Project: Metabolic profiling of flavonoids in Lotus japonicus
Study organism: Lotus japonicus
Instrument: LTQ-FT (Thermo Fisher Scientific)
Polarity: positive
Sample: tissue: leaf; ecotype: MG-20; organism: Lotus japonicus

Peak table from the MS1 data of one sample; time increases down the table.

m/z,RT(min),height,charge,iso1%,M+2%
957.2323,36.53,1.5e4,1,51,-
1027.3639,36.53,1.4e4,-,-,-
703.1477,36.53,8.7e3,-,-,-
384.1864,36.53,6.2e3,-,-,-
627.1650,36.55,1.9e4,2,47,-
615.1680,36.56,2.5e4,1,27,9
637.1502,36.56,1.2e4,-,-,-
659.0952,36.56,8.3e3,-,-,-
400.0369,36.56,7.2e3,-,-,-
821.4923,36.58,1.4e4,-,-,-
612.1595,36.58,1.3e4,2,78,-
617.1440,36.58,1.2e4,1,36,-
858.3758,36.58,6.5e3,-,-,-
821.4040,36.58,6.3e3,-,-,-
464.1151,36.60,2.0e4,2,35,-
655.0995,36.60,2.0e4,1,34,65
249.2058,36.60,1.8e4,-,-,-
927.2222,36.60,1.6e4,1,55,-
646.0978,36.60,1.1e4,-,-,-
405.2078,36.60,9.4e3,-,-,-
711.2127,36.60,7.1e3,-,-,-
949.2595,36.61,1.8e4,1,49,-
811.9185,36.61,1.5e4,-,-,-
810.3909,36.61,1.2e4,-,-,-
378.0301,36.61,6.3e3,-,-,-
979.2699,36.63,9.4e3,1,55,-
821.2597,36.63,9.2e3,-,-,-
889.6988,36.63,8.5e3,-,-,-
711.8279,36.63,7.7e3,-,-,-
762.6718,36.64,1.4e4,-,-,-
913.2062,36.64,1.3e4,-,-,-
929.1793,36.64,1.2e4,-,-,-
899.2175,36.64,8.6e3,-,-,-
888.2286,36.68,2.0e4,-,-,-
287.0543,36.68,1.4e4,-,-,-
715.1430,36.68,1.1e4,-,-,-
1073.1900,36.68,7.1e3,-,-,-
1465.8910,36.69,2.7e4,-,-,-
861.2444,36.69,2.1e4,1,52,-
434.1093,36.69,1.9e4,-,-,-
590.1607,36.69,1.2e4,-,-,-
589.6495,36.69,9.3e3,2,64,-
821.6471,36.69,9.2e3,-,-,-
889.6150,36.69,7.3e3,3,156,-
812.9905,36.71,2.3e4,-,-,-
618.6577,36.71,1.7e4,2,42,-
762.8155,36.71,1.5e4,-,-,-
821.4162,36.71,9.9e3,-,-,-
762.5998,36.71,8.3e3,-,-,-
667.4626,36.71,6.2e3,-,-,-
579.1291,36.73,2.5e4,-,-,-
362.6117,36.73,1.5e4,2,62,-
747.2103,36.73,9.5e3,-,-,-
1326.3782,36.73,8.7e3,-,-,-
241.7455,36.73,8.7e3,-,-,-
1471.4313,36.73,8.5e3,-,-,-
579.1080,36.73,6.7e3,-,-,-
216.5548,36.74,2.5e4,2,39,-
726.2135,36.74,1.7e4,-,-,-
1163.4022,36.74,1.6e4,-,-,-
579.2070,36.74,1.5e4,-,-,-
617.1266,36.74,1.3e4,-,-,-
289.5930,36.74,1.0e4,-,-,-
579.1212,36.74,9.3e3,-,-,-
435.6446,36.74,7.6e3,-,-,-
579.1041,36.74,7.2e3,-,-,-
579.0994,36.74,6.1e3,-,-,-
1017.3078,36.74,6.1e3,-,-,-
290.5879,36.76,2.3e4,-,-,-
308.0007,36.76,2.3e4,-,-,-
480.9838,36.76,1.4e4,-,-,-
478.9867,36.76,1.1e4,-,-,-
762.5283,36.76,9.2e3,-,-,-
582.1665,36.76,9.0e3,-,-,-
241.7455,36.76,8.3e3,-,-,-
362.6153,36.77,2.7e4,2,39,-
711.7609,36.77,1.6e4,-,-,-
601.1401,36.77,1.5e4,1,49,-
711.9616,36.77,1.4e4,-,-,-
590.1660,36.77,9.9e3,-,-,-
241.7439,36.77,8.1e3,-,-,-
433.1017,36.79,2.2e4,1,27,-
711.8947,36.79,1.8e4,-,-,-
1303.3929,36.79,1.3e4,-,-,-
493.7929,36.79,1.3e4,-,-,-
1164.4051,36.79,1.0e4,-,-,-
217.0577,36.79,8.4e3,-,-,-
1455.5174,36.79,8.1e3,-,-,-
576.7877,36.79,7.4e3,-,-,-
835.3267,36.79,6.5e3,-,-,-
393.1102,36.79,6.5e3,-,-,-
576.7757,36.79,6.3e3,-,-,-
309.9976,36.80,2.0e4,-,-,-
1182.3239,36.80,2.0e4,-,-,-
873.2926,36.80,1.3e4,-,-,-
1309.4615,36.80,1.2e4,-,-,-
311.9948,36.80,7.8e3,-,-,-
235.1784,36.80,7.2e3,-,-,-
580.1317,36.80,6.4e3,-,-,-
589.6503,36.82,1.0e4,-,-,-
